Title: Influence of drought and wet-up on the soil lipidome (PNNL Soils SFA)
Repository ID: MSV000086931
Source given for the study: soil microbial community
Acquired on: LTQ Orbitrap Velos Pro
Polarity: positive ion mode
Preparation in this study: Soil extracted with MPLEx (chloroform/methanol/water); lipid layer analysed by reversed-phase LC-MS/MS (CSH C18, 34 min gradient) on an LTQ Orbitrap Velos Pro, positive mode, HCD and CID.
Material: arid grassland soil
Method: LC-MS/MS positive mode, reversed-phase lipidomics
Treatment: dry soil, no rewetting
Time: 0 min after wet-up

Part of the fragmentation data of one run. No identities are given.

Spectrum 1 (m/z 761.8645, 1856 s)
760.6393 8
760.8620 999
761.1345 6
761.1907 6
761.2558 6
761.3862 6
761.4474 6
761.5112 6
761.6532 10
761.8646 622

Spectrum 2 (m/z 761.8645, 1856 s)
685.7764 665
703.8852 999

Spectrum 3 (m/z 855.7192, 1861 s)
191.0698 106
311.1268 123
323.1270 244
325.1425 437
337.1426 82
576.4164 133
577.4239 124
589.4235 812
827.7256 74
855.7191 999

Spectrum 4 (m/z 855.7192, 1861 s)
311.1199 36
323.1420 43
325.0964 201
365.1367 33
577.4559 142
589.4841 999
827.7815 146
837.2460 33
837.8649 115
838.6392 46

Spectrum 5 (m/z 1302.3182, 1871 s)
615.6997 128
651.7721 144
669.7578 114
707.6866 162
725.8718 194
743.7397 267
1228.3400 335
1266.3312 96
1284.2886 999
1285.1815 71

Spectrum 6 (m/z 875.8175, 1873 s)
215.1374 109
233.1525 240
285.2900 80
287.1833 145
405.3519 296
423.3827 999
669.6922 791
807.4642 109
857.8152 595
858.8608 143

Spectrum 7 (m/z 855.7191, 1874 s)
191.0697 116
311.1268 129
323.1269 228
325.1424 427
337.1426 73
576.4161 127
577.4240 126
589.4232 759
827.7248 71
855.7180 999

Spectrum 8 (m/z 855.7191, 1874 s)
191.0096 31
311.1404 36
323.1216 52
325.1055 214
577.4767 123
589.4299 999
827.8398 153
837.2078 66
837.8670 196
838.6833 73

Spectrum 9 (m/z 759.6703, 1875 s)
95.0854 41
102.1273 44
109.1005 54
123.1172 42
184.0740 47
355.3033 64
384.3252 999
401.3513 646
523.5905 32
665.5971 227

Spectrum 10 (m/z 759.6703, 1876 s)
665.6255 290
683.6730 419
701.6339 999
702.3378 42
741.6396 23

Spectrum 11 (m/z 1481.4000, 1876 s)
91.1098 753
141.0342 985
236.9809 960
387.7568 903
509.5641 903
515.0038 856
593.9697 766
1102.4581 999

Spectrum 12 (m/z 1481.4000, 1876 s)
1226.0294 109
1320.3693 111
1444.8499 110
1445.8671 113
1449.3278 147
1450.1979 120
1452.2223 107
1463.2660 999
1464.2789 578
1465.0676 140

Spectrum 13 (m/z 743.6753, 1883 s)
667.6364 734
674.2708 116
675.2813 45
685.6163 999
724.5933 28
725.5867 159
726.4596 50

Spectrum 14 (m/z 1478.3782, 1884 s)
1477.8689 6
1478.2848 999

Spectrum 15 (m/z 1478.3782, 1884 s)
1443.4768 163
1460.6216 211
1461.4059 999
1462.1740 283

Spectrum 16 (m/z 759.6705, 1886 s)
665.6691 326
683.6559 440
701.6931 999
702.4374 34
741.7560 22

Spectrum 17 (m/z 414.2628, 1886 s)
109.1363 25
123.0008 23
216.0465 107
217.0477 25
255.1496 55
297.2890 29
395.3363 361
396.2544 754
397.2455 465
414.2655 999

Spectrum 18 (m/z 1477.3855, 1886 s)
113.9489 907
239.0816 822
292.2159 999
400.8908 840
405.2434 814
713.0942 910
714.4061 847
868.3489 858
1329.4241 945
1362.6240 861

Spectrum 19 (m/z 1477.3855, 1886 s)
1417.1163 432
1458.8090 645
1459.4784 747
1460.2523 999

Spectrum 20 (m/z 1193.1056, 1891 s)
764.8505 58
937.2012 96
1133.3193 57
1157.0270 116
1158.0940 126
1161.1080 84
1174.4625 117
1175.0834 999
1175.7479 248
1176.4202 101

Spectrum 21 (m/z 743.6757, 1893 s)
667.6445 765
674.3166 110
675.4290 43
685.0767 89
685.6945 999
686.4509 20
725.0428 68
725.7914 123
726.6712 21

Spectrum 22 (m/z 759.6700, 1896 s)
665.6103 308
683.6262 403
701.6064 999
702.2756 30

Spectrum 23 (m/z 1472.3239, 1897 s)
773.7130 72
1061.0648 103
1147.1077 77
1201.3365 69
1312.1589 88
1437.4044 126
1441.6388 75
1454.4670 220
1455.4185 999
1456.3771 413

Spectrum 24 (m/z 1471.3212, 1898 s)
786.8702 176
1402.9364 196
1403.7894 236
1414.3145 188
1440.4709 209
1454.2332 999
1455.0630 678
1455.7871 166
1457.6327 160
1462.9022 224

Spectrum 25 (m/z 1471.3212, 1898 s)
565.6216 119
1042.8013 145
1156.5895 116
1184.0713 127
1214.4644 117
1410.9586 123
1413.2191 263
1436.1080 139
1452.8373 432
1453.6494 999

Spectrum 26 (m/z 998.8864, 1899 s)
470.4191 39
510.5864 38
512.4620 48
528.4765 75
546.4795 46
944.8801 69
962.9465 272
963.9582 28
980.9277 999
981.9202 97

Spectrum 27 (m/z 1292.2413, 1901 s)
609.7136 195
627.6724 201
645.6554 242
701.6555 328
719.6707 309
737.6762 469
1200.2262 195
1218.2240 370
1256.2898 265
1274.2456 999

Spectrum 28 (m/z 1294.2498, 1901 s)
702.7179 152
703.7117 124
720.7653 147
737.7330 107
738.7241 222
739.7690 173
1202.3157 180
1220.2063 334
1258.2977 193
1276.2723 999

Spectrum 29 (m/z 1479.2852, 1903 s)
1477.0018 14
1477.1785 14
1477.3440 18
1477.5227 16
1477.6855 17
1479.2850 999

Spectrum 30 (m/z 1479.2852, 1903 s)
1478.4972 999
1479.2734 361

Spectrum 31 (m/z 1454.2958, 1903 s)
847.1333 105
848.1116 151
1199.1453 114
1275.0100 122
1365.1453 143
1385.5460 102
1419.2704 106
1423.6622 154
1437.0295 999
1438.1075 565

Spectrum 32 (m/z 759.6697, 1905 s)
102.1274 69
137.1355 38
243.8311 36
355.3040 41
367.2969 75
384.3250 999
401.3511 517
665.5974 99
691.0394 37
759.6640 209

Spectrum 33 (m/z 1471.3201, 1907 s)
985.0389 468
1043.3140 467
1142.4316 503
1180.9319 723
1401.6115 999
1415.2932 421
1438.2615 920
1441.2993 898
1453.7404 810
1456.5902 531

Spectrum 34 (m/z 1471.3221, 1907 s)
689.5322 334
732.6870 389
1202.9961 308
1402.7307 518
1417.9771 322
1419.3823 410
1421.3413 517
1437.1533 687
1453.1587 999
1454.4478 448

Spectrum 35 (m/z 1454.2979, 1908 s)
845.6682 184
847.0963 215
1025.6863 252
1196.2045 162
1329.3156 156
1390.3013 154
1396.4661 260
1419.3861 203
1436.0902 999
1437.2472 514

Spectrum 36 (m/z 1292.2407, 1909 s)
553.6248 249
609.7308 201
645.6315 227
701.6725 310
719.6703 302
737.6798 490
1200.2816 206
1218.2444 376
1256.2786 242
1274.2202 999

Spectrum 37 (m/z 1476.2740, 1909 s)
1475.1296 5
1475.3148 6
1475.4641 6
1475.6064 6
1475.8436 6
1476.2738 999

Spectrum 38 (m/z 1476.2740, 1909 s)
1476.5465 999

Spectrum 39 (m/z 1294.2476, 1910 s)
702.6896 155
720.7219 154
737.7751 140
738.7177 232
739.6844 168
1202.3411 164
1220.2290 324
1258.2449 238
1276.3026 999
1294.2565 238

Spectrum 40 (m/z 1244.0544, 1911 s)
165.0905 955
285.1113 239
561.3917 502
563.4073 550
711.4601 388
809.6786 224
827.6893 672
829.7049 515
977.7569 999
1244.0525 677

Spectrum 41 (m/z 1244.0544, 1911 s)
561.4975 61
563.4411 75
809.8030 102
813.7081 189
815.8383 156
827.7351 999
829.7052 756
963.8066 103
977.7841 837
1226.0392 130

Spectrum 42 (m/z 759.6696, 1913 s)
665.6388 322
683.6453 414
701.6176 999
702.2733 34

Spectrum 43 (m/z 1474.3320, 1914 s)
746.9037 207
747.6932 87
1147.2145 39
1189.6368 64
1416.4427 46
1430.3533 40
1438.7487 74
1456.2991 440
1457.2108 96
1474.3149 999

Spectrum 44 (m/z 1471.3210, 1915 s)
643.4784 158
727.8583 225
839.9685 172
969.0326 239
1187.2208 203
1188.1219 175
1230.1422 249
1325.1051 178
1406.8944 159
1454.4746 999

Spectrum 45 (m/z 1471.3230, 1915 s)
886.7255 177
1014.7202 169
1376.9238 184
1389.2018 149
1404.0725 178
1409.9717 184
1413.7593 351
1435.7734 347
1452.9275 999
1453.8694 369

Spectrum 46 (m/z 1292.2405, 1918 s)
553.5452 183
645.7030 198
701.6943 302
719.6843 253
737.7415 425
1200.3699 184
1218.2699 300
1256.1970 242
1274.2219 999
1292.2332 401

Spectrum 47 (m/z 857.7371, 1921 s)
151.0751 143
165.0906 999
175.0750 287
177.0907 145
179.1063 415
189.0907 93
441.3718 522
443.3874 160
591.4407 105
839.8552 218

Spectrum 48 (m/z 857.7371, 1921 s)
415.3889 33
429.3973 38
441.3737 999
443.4487 182
579.4842 29
590.7016 40
591.5176 814
593.5936 116
839.8660 382
840.6639 33

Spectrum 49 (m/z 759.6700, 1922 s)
665.6253 298
683.6454 400
701.6159 999
702.3912 39

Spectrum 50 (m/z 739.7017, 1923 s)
608.7864 27
663.7559 42
681.7184 999
682.6972 35

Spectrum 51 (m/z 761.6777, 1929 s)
495.3255 25
666.6770 75
667.6436 304
684.7942 134
685.6855 399
701.8195 28
702.8439 330
703.6758 999
743.0245 49
743.6550 96

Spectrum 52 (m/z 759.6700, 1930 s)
102.1266 47
184.0707 48
190.0125 40
255.8549 35
384.3255 999
401.3517 689
437.6536 35
441.1161 36
665.5973 239
759.6719 301

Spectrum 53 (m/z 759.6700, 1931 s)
665.6254 301
683.6437 409
701.6346 999
702.6540 24

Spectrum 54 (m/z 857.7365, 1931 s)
151.0750 129
165.0906 999
175.0750 286
177.0905 141
179.1062 416
189.0905 81
205.1219 77
441.3717 476
443.3871 142
591.4390 100

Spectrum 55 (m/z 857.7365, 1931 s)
179.0175 25
415.3714 38
417.5013 23
429.3279 31
441.3690 999
443.3654 171
579.5042 23
591.4595 792
593.4692 113
839.7869 77

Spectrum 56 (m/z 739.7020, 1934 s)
608.7631 25
663.7188 40
681.7036 999
721.5845 25

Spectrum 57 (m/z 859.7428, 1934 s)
441.3350 576
442.3707 999
443.3613 711
444.3913 187
591.4493 183
592.4700 688
593.4592 785
594.5034 112
841.0369 114
841.8297 486

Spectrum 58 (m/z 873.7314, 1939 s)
439.3543 79
441.3667 102
589.5144 73
591.5563 222
607.4518 240
719.3110 61
787.3953 63
805.4137 236
855.6941 999
856.7468 148

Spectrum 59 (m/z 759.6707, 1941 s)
102.1273 35
112.0873 34
117.8420 42
292.0917 36
327.6661 35
355.2964 73
384.3253 999
401.3514 759
595.6276 38
665.5956 226

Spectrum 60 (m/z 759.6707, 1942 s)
665.0533 27
665.6956 278
683.6857 409
701.6733 999
702.3922 33
